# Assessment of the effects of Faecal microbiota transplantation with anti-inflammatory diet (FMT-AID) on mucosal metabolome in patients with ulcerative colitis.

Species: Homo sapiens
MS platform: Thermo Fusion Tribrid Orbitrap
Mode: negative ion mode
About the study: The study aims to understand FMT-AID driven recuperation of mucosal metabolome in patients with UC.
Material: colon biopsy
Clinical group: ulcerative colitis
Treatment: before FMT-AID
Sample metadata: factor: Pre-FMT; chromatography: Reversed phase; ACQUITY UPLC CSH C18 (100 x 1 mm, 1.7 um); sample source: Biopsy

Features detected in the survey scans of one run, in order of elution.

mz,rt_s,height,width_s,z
636.3498,591,3.2e4,23,-
395.2205,591,2.9e4,23,-
359.2227,591,2.8e4,16,-
381.2648,591,2.8e4,21,-
383.2079,591,1.7e4,7,-
506.3254,591,1.4e4,23,-
680.4926,591,1.1e4,14,-
147.0297,591,1.1e4,14,-
348.2181,593,7.0e4,7,-
453.2356,593,5.8e4,9,-
241.1447,593,5.4e4,11,-
222.0773,593,4.2e4,7,-
311.1858,593,3.1e4,9,-
249.1133,593,2.8e4,11,-
193.0999,593,1.9e4,41,-
283.2433,593,1.9e4,20,-
281.1759,593,1.5e4,12,-
68.9955,593,9.5e3,20,-
257.1760,594,9.6e4,9,-
469.3648,594,3.7e4,7,-
269.1760,594,1.8e4,25,-
91.0060,594,1.2e4,12,-
325.1956,594,1.0e4,11,-
678.4856,596,9.2e4,21,1
437.2910,596,6.6e4,7,-
201.1496,596,6.5e4,9,-
450.2991,596,5.0e4,23,1
374.3277,596,3.3e4,7,-
313.0787,596,2.6e4,5,-
238.0722,596,2.3e4,12,-
480.2888,596,2.1e4,18,-
855.5628,596,2.0e4,21,1
303.2229,596,2.0e4,16,-
480.3285,596,1.8e4,14,-
403.2102,596,1.7e4,12,-
417.2139,596,1.5e4,14,-
289.1482,596,1.2e4,169,-
610.2676,596,1.2e4,11,-
363.2098,596,1.1e4,11,-
371.2205,598,8.0e4,20,1
